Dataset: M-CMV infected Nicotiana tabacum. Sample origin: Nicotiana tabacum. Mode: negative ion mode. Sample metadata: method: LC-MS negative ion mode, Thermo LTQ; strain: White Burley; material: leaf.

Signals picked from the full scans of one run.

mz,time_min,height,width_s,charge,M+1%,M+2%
855.0,2.93,2.2e3,3,1,69,-
175.3,2.93,2.1e3,2,-,-,-
235.2,2.93,2.0e3,3,-,-,-
439.1,2.93,1.8e3,2,1,39,-
623.2,2.93,1.8e3,2,-,-,-
293.2,2.93,1.7e3,2,-,-,-
624.3,2.93,1.5e3,2,-,-,-
491.2,2.93,1.5e3,2,-,-,-
384.3,2.93,1.3e3,4,-,-,-
693.4,2.93,1.3e3,3,1,61,-
451.1,2.93,1.2e3,4,1,34,-
277.2,2.93,1.2e3,3,-,-,-
844.1,2.93,1.1e3,2,-,-,-
296.1,2.93,9.9e2,3,-,-,-
382.3,2.93,8.7e2,2,-,-,-
496.7,2.93,8.5e2,2,-,-,-
383.3,2.93,8.5e2,2,-,-,-
953.3,2.93,8.4e2,2,1,65,-
258.1,2.93,8.2e2,4,-,-,-
489.0,2.93,8.2e2,5,-,-,-
536.2,2.93,7.8e2,2,-,-,-
272.1,2.93,7.2e2,3,-,-,-
218.2,2.93,5.8e2,5,-,-,-
572.2,2.93,5.7e2,6,-,-,-
224.2,2.93,5.6e2,9,-,-,-
771.3,2.93,5.2e2,2,-,-,-
470.1,2.94,4.4e3,2,1,26,-
284.1,2.94,4.0e3,3,1,26,18
385.2,2.94,2.5e3,3,-,-,-
435.2,2.94,2.3e3,2,-,-,-
263.1,2.94,1.6e3,2,-,-,-
859.1,2.94,1.4e3,2,-,-,-
546.2,2.94,1.1e3,3,-,-,-
453.2,2.94,1.1e3,2,-,-,-
535.4,2.94,9.1e2,3,-,-,-
300.2,2.94,8.2e2,4,-,-,-
496.1,2.94,7.2e2,3,-,-,-
676.1,2.94,7.2e2,3,-,-,-
543.3,2.94,7.0e2,4,-,-,-
656.2,2.94,6.8e2,2,-,-,-
463.5,2.94,6.8e2,7,-,-,-
643.4,2.94,6.6e2,4,-,-,-
238.1,2.94,6.5e2,5,-,-,-
853.2,2.94,6.2e2,10,-,-,-
216.3,2.94,6.1e2,3,-,-,-
393.4,2.94,5.6e2,7,-,-,-
467.3,2.95,3.0e3,2,-,-,-
347.2,2.95,2.5e3,2,1,26,-
322.2,2.95,2.1e3,2,1,30,-
837.3,2.95,1.7e3,3,-,-,-
386.3,2.95,1.1e3,7,-,-,-
378.2,2.95,9.8e2,3,-,-,-
361.3,2.95,9.5e2,2,-,-,-
709.3,2.95,9.2e2,2,-,-,-
538.2,2.95,8.6e2,7,-,-,-
359.5,2.95,8.5e2,4,-,-,-
848.1,2.95,8.3e2,3,-,-,-
510.9,2.95,7.7e2,3,-,-,-
374.1,2.95,7.2e2,3,-,-,-
732.4,2.95,7.1e2,6,-,-,-
558.4,2.95,6.9e2,3,-,-,-
542.2,2.95,6.1e2,2,-,-,-
531.3,2.95,5.8e2,2,-,-,-
749.6,2.96,1.7e3,3,-,-,-
351.0,2.96,1.4e3,4,-,-,-
504.4,2.96,1.1e3,4,-,-,-
375.3,2.96,1.0e3,2,-,-,-
710.4,2.96,9.0e2,6,-,-,-
751.9,2.96,7.8e2,3,-,-,-
464.3,2.96,7.8e2,4,-,-,-
217.1,2.96,7.1e2,2,-,-,-
548.1,2.96,6.8e2,1,-,-,-
678.0,2.96,5.9e2,4,-,-,-
251.2,2.96,5.7e2,4,-,-,-
982.8,2.97,9.7e2,4,-,-,-
565.2,2.97,9.0e2,5,-,-,-
206.2,2.97,8.4e2,7,-,-,-
869.3,2.97,7.9e2,4,-,-,-
350.5,2.97,7.8e2,4,-,-,-
750.9,2.97,6.9e2,4,-,-,-
649.3,2.97,6.3e2,9,-,-,-
306.2,2.97,5.5e2,3,-,-,-
533.2,2.97,5.4e2,5,-,-,-
551.3,2.97,4.0e3,3,1,28,10
593.3,2.97,2.3e3,3,1,29,-
614.1,2.97,1.8e3,3,1,51,-
411.3,2.97,1.4e3,3,1,44,-
587.1,2.97,1.1e3,3,1,36,-
648.3,2.97,7.5e2,3,-,-,-
447.2,2.97,5.3e2,7,-,-,-
377.0,2.98,2.1e3,3,-,-,-
727.1,2.98,1.0e3,4,1,71,-
479.2,2.98,8.8e2,3,1,33,-
719.2,2.98,8.3e2,2,-,-,-
427.2,2.98,7.6e2,4,-,-,-
659.3,2.98,6.4e2,10,-,-,-
519.1,2.99,1.1e3,4,-,-,-
793.4,2.99,7.6e2,3,-,-,-
730.9,2.99,5.4e2,4,-,-,-
429.1,3.00,2.0e3,2,1,26,-
